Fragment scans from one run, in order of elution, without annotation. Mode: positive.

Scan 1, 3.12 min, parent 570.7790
mz,intensity
110.0727,450
129.1013,125
153.1028,277
156.0777,999
157.0801,134
159.0748,138
171.1116,120
183.1479,153
185.0918,106
197.1658,92
201.1058,157
211.1444,237
212.1400,131
240.1331,113
258.1418,110
298.1752,165
343.2332,93
352.1534,174
354.2014,105
370.2159,111
371.2282,310
458.2621,95
468.2779,161
537.9067,135
538.2433,111
541.7676,128
553.3647,92
555.2438,159

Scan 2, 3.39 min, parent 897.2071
mz,intensity
101.0721,199
116.0703,528
129.1020,242
183.1477,281
187.1085,164
197.1637,262
211.1465,206
240.1331,432
241.1196,142
257.1219,147
258.1461,136
273.1183,235
298.1745,213
309.1538,215
313.1494,194
327.1653,178
353.2155,203
370.1673,281
371.2290,999
372.1911,132
372.2298,205
413.2210,150
441.2122,282
556.2717,220
850.6860,136
868.1923,163
868.6796,143
897.2080,441

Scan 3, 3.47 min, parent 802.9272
mz,intensity
115.0868,52
183.1491,122
198.1229,120
226.1193,656
227.1215,133
230.1143,118
231.0960,107
248.1257,162
260.1042,65
322.1749,57
327.1664,160
328.1572,108
339.2048,84
345.1771,999
346.1772,173
347.1868,56
373.1980,77
377.2144,69
408.2609,55
436.2548,124
453.2182,61
470.2397,106
555.3145,82
581.2704,67
710.3284,54
726.3539,58
727.3419,57
780.4178,89

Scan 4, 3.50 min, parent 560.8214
mz,intensity
115.0889,59
129.1046,100
132.1042,62
138.0933,82
183.1116,241
183.1505,123
198.1232,407
200.1427,269
210.1175,69
215.1411,63
226.1188,999
227.1268,80
228.1299,96
233.1502,96
283.1405,66
308.1724,66
321.1918,63
325.1884,65
343.1997,117
408.2552,65
409.2592,57
419.2268,56
436.2492,175
437.2607,120
440.2480,91
458.2607,144
459.2550,67
509.7483,58

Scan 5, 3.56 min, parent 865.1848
mz,intensity
86.0980,129
101.0742,217
110.0705,141
116.0723,514
183.1503,676
185.0929,190
187.1069,150
202.1195,170
211.1426,612
215.1392,999
216.1425,194
243.1321,268
257.1262,150
298.1788,607
299.1768,196
309.1583,260
313.1482,253
370.1699,240
413.2108,185
441.2133,219
556.2631,235
775.3782,117
775.8867,211
804.1501,218
804.4083,219
804.6590,173
804.9004,253
805.1522,145

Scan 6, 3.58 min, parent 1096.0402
mz,intensity
129.1052,86
138.0538,182
144.0681,154
168.0645,178
183.1500,329
184.1533,75
186.0769,136
204.0843,311
211.1427,306
228.1709,999
229.1746,175
252.1350,94
348.1545,118
350.1314,66
365.1089,71
366.1457,120
937.5524,78
981.7166,65
1009.7235,131
1010.4639,147
1014.4581,99
1014.9625,70
1038.7565,146
1039.2444,193
1039.4941,107
1039.7723,91
1091.7928,70
1096.0244,109

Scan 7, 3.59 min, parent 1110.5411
mz,intensity
138.0552,66
138.0880,86
168.0681,124
171.0798,64
183.1479,114
204.0833,279
211.1422,310
286.1752,999
287.1765,262
366.1439,88
385.2481,164
407.1652,60
449.7477,68
498.3244,62
587.8422,57
773.1882,60
774.3636,59
923.9932,66
976.9663,102
982.1907,67
1010.7110,59
1014.7167,57
1030.9900,62
1034.5411,58
1039.2351,116
1065.5527,67
1076.0190,85
1107.0176,85

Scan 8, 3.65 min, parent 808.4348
mz,intensity
110.0725,267
136.0761,454
169.1326,376
183.1488,397
205.1183,505
211.1451,332
212.1037,290
230.1128,338
252.1078,376
280.1666,534
282.1790,246
332.1787,287
346.1760,226
365.2027,360
427.7100,337
428.2115,224
448.2289,347
450.2094,321
476.2386,369
476.7370,402
525.7708,230
567.2938,216
572.3295,276
578.2665,562
640.3220,268
691.3489,999
692.3539,322
729.4022,373

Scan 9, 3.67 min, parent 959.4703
mz,intensity
138.0553,78
143.1128,55
169.1366,63
171.1119,43
183.1476,385
184.1498,45
186.0734,51
189.1247,76
189.1560,50
211.1441,316
286.1747,999
287.1765,110
299.1843,46
356.1848,45
366.1325,48
385.2504,137
391.1917,54
672.3221,49
729.3583,52
734.8194,41
751.8458,50
758.9931,51
825.6284,59
858.4014,87
858.6592,52
859.1674,51
859.3963,45
927.1128,41

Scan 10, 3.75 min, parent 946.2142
mz,intensity
159.1122,320
198.1228,202
200.1033,206
201.0885,224
218.1138,375
226.1192,825
226.1543,186
229.1542,343
325.1888,236
354.1768,737
414.2351,999
415.2385,170
453.2452,390
552.3124,251
613.3372,233
613.8596,288
614.3559,160
663.4041,325
663.8947,249
664.4102,160
712.9305,262
713.4333,183
756.4482,216
756.9506,174
805.9837,313
806.4826,266
873.5649,276
874.5595,146

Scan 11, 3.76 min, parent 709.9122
mz,intensity
101.0738,181
159.1138,653
183.1150,151
198.1210,283
200.1020,286
201.0874,426
211.1456,173
226.1198,999
226.1555,313
227.1200,192
228.1346,147
233.1274,331
261.1239,161
325.1895,168
325.2254,148
354.1771,566
355.1822,151
380.7416,186
414.2311,175
436.2401,148
437.2805,175
453.2434,338
550.3310,254
552.3184,370
613.8643,280
614.3671,173
663.4115,309
682.3810,176

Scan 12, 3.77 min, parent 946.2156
mz,intensity
159.1138,239
187.1066,172
198.1247,160
200.1037,286
201.0851,167
218.1133,454
226.1196,671
226.1562,263
243.1434,262
325.1855,214
354.1761,807
355.1811,215
414.2333,999
415.2343,197
453.2442,382
552.3130,221
558.3476,169
613.3351,243
613.8671,286
663.4098,286
663.8950,177
712.9323,160
713.4338,176
756.4520,179
756.9460,177
805.9816,210
806.4853,159
873.5518,214

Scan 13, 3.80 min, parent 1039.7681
mz,intensity
96.0455,83
126.0552,250
138.0540,875
139.0623,94
144.0683,84
167.0398,91
168.0649,733
186.0755,689
187.0803,86
197.1268,67
199.0710,60
202.1583,62
204.0864,999
205.0881,152
214.0667,121
243.1068,144
274.0893,420
292.1061,159
293.1100,80
366.1428,797
367.1422,157
372.1449,95
407.1674,78
415.2540,65
598.3306,76
666.3597,62
785.9462,60
862.4867,115

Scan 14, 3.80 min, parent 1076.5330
mz,intensity
126.0545,161
138.0536,318
139.0595,75
144.0636,148
168.0632,354
186.0764,190
197.1296,94
198.1258,63
204.0852,999
205.0932,132
233.1268,63
252.1093,61
263.1368,65
274.0949,307
275.0943,98
286.1763,103
292.1054,299
293.1095,71
360.2027,75
366.1387,705
367.1411,195
415.2548,64
426.2142,79
427.2240,63
512.1992,232
648.2242,59
687.3690,63
839.7285,61

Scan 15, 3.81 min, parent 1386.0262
mz,intensity
96.0443,45
126.0566,115
136.0757,109
138.0553,558
139.0585,43
144.0652,116
168.0652,430
186.0748,324
187.0787,42
204.0860,999
205.0900,85
206.0899,50
274.0908,229
292.1017,104
350.1476,59
366.1396,958
367.1449,172
512.1965,253
513.1961,52
657.2357,44
658.2489,55

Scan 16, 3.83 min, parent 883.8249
mz,intensity
110.0701,541
136.0752,799
169.1321,886
183.1505,551
199.1804,696
204.0854,346
205.1189,468
211.1440,523
227.1745,332
230.1151,370
252.1075,605
280.1649,999
298.1769,509
413.7318,367
415.2504,364
426.2319,332
448.2290,801
470.2778,399
478.3012,400
519.2646,357
540.8027,370
572.3250,699
572.8276,411
589.8191,476
729.4051,492
753.4146,387
862.4775,628
863.4976,361

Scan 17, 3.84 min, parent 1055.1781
mz,intensity
138.0566,141
168.0668,156
186.0782,162
187.0725,73
201.0904,86
204.0845,239
218.1100,213
226.1174,85
229.1555,999
230.1563,230
243.1442,83
244.1309,147
285.1441,169
333.0660,86
354.1707,145
355.0529,101
366.1399,196
414.2358,232
415.2367,70
453.2414,73
552.3391,99
613.3329,97
662.8826,67
663.4130,77
663.8952,68
897.0790,76
940.4530,80
979.4634,132

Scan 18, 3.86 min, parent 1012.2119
mz,intensity
136.0746,333
169.1339,388
211.1440,292
226.0843,370
243.1090,829
252.1100,416
280.1662,302
372.1492,999
448.2321,260
485.2349,704
522.7960,402
523.2921,321
567.2844,267
598.3163,420
644.8344,481
645.3419,333
687.3732,261
701.3751,433
729.4105,358
735.4100,536
735.9080,523
763.4081,646
764.4074,255
782.9049,298
783.4024,411
834.4523,302
987.0274,308
995.5153,259

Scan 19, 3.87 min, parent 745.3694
mz,intensity
120.0834,69
175.0665,76
183.1490,390
184.1497,71
185.0578,64
189.1217,152
203.0650,183
211.1449,463
214.0851,67
242.0792,176
243.0833,62
244.1348,131
284.1673,67
286.1774,999
287.1836,249
333.0653,74
354.1699,64
360.2083,58
369.1486,62
385.0450,65
434.1586,66
485.6915,66
512.3130,65
545.1824,89
563.1875,93
692.2336,89
719.8558,75
724.8105,125

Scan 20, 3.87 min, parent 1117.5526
mz,intensity
138.0537,241
168.0655,197
183.1500,140
186.0760,84
188.0814,64
204.0851,259
211.1471,82
263.1400,62
274.0915,115
286.1750,999
287.1778,355
302.1706,64
311.0802,60
355.0415,81
366.1391,168
385.2453,145
534.7501,51
774.8405,85
850.8692,53
859.3966,72
859.9045,73
916.4518,65
966.4493,54
974.4608,113
974.9642,176
975.4620,80
1023.0252,61
1117.5374,139

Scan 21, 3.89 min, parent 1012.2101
mz,intensity
169.1367,466
197.1288,329
204.0859,664
226.0804,298
243.1073,930
261.1216,298
280.1659,495
360.1938,313
372.1523,746
426.2349,639
443.2234,306
448.2327,370
485.2314,521
522.7899,499
523.2963,467
577.3120,421
598.3245,313
691.3493,298
701.8889,294
729.4062,627
735.9045,493
736.4091,372
763.4009,999
764.4189,664
782.9149,317
804.4406,360
987.5219,287
996.0299,323

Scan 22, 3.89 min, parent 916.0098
mz,intensity
183.1483,56
198.1226,111
211.1460,78
226.1181,689
227.1216,116
227.1778,53
323.1728,54
327.1648,218
328.1483,125
340.1862,43
345.1755,999
346.1814,149
351.1985,58
355.2314,112
379.1961,88
408.2605,55
436.2497,114
438.2287,81
478.2672,128
555.3087,74
598.3057,60
697.3696,85
780.4227,134
781.4165,40

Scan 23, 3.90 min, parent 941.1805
mz,intensity
169.0979,460
169.1322,149
183.0759,186
197.1289,102
200.1024,616
213.1578,104
226.1178,386
227.1013,135
240.1689,145
268.1656,999
269.1642,145
310.2093,106
339.2387,185
367.2339,786
368.1927,258
368.2311,169
422.2408,148
467.2603,362
468.2608,108
480.3166,522
551.3495,108
566.3310,324
679.4147,294
680.4222,140
874.4824,137
874.8074,349
875.1490,253
875.4849,120

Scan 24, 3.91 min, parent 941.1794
mz,intensity
136.0754,111
169.0965,468
169.1327,176
183.0762,135
197.1275,129
200.1022,283
226.1173,395
227.1013,148
240.1716,144
268.1665,999
283.1274,152
310.2151,132
339.2365,320
340.1869,203
367.2342,574
368.1880,258
368.2339,171
452.2132,116
467.2590,236
480.3175,447
566.3351,224
600.2742,130
679.4132,313
680.4138,129
874.8151,244
875.1462,159
875.4734,112
941.1768,139

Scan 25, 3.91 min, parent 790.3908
mz,intensity
129.1012,69
186.1255,445
205.0963,71
214.1178,999
215.1190,117
217.1346,158
225.1251,112
229.1525,75
242.1492,215
245.1320,180
315.1487,411
316.1292,214
317.1375,106
317.1653,68
318.1700,59
327.1226,108
327.1467,118
333.1563,286
334.1559,110
345.1573,649
346.1583,187
373.1935,185
374.1847,73
430.2192,53
446.2346,109
458.2406,255
459.2489,68
586.3016,160

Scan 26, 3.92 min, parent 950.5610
mz,intensity
101.0715,126
226.1241,286
226.1549,137
233.1278,640
234.1309,145
243.1469,189
261.1240,947
262.1249,110
279.1311,228
354.1732,292
376.1876,999
377.1886,270
453.2458,240
475.2542,204
552.3144,249
591.3586,111
649.4044,166
663.4008,393
663.9008,310
664.3989,135
712.9339,322
713.4386,192
762.4736,576
762.9630,294
763.4727,185
892.5241,129
893.0123,123
950.5586,650

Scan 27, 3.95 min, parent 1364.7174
mz,intensity
91.0566,54
126.0577,140
136.0770,53
138.0562,585
139.0616,102
140.0646,64
144.0679,127
168.0657,559
169.0694,144
186.0766,255
197.0424,77
204.0847,719
205.0880,85
264.1062,51
274.0896,126
366.1383,999
367.1440,181
368.1448,113
512.2045,101
513.2059,55
569.2200,58
731.2940,52
807.8603,53
855.5023,52
1073.7577,49
1118.0350,49
1228.8361,51
1362.4302,51

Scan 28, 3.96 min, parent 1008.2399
mz,intensity
200.1035,236
218.1147,319
226.1189,624
256.1078,460
274.1176,161
325.1870,274
354.1798,766
355.1779,468
414.2361,999
415.2377,321
453.2477,442
552.3127,322
553.3174,157
613.3395,259
613.8460,264
648.4489,195
663.3870,201
799.9532,212
800.9577,160
849.4933,243
849.9880,201
850.4909,180
873.5576,198
899.0240,310
899.5234,408
900.0178,186
965.5552,157
966.5538,186

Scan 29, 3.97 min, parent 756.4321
mz,intensity
129.1010,103
159.0905,246
183.1490,194
197.1285,249
198.1235,227
200.1041,295
201.0851,218
211.1374,107
218.1142,261
226.1192,999
226.1553,163
227.1489,109
233.1300,163
243.1442,252
256.1092,199
274.1190,134
354.1772,586
355.1770,311
392.7289,104
414.2323,121
436.2411,121
453.2463,176
552.3179,177
566.8252,131
613.8659,110
648.4409,122
663.4177,226
664.4272,133

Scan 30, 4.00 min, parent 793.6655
mz,intensity
86.0979,158
110.0717,699
115.0517,175
132.0767,451
169.1323,246
183.1483,419
199.1786,207
205.1185,216
209.0567,193
211.1443,301
212.1028,253
215.1152,155
215.1394,185
226.0825,659
227.1768,231
243.1091,999
244.1058,166
252.1092,258
282.1822,183
296.0903,195
337.1181,164
338.0968,216
355.1245,347
372.1523,624
373.1534,162
464.2280,163
468.2113,198
485.2287,234

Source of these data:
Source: Homo sapiens
MS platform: maXis
Clinical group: healthy
Material: breast milk
Method: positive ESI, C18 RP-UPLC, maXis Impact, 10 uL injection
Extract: methanol-water (4:1)
MassIVE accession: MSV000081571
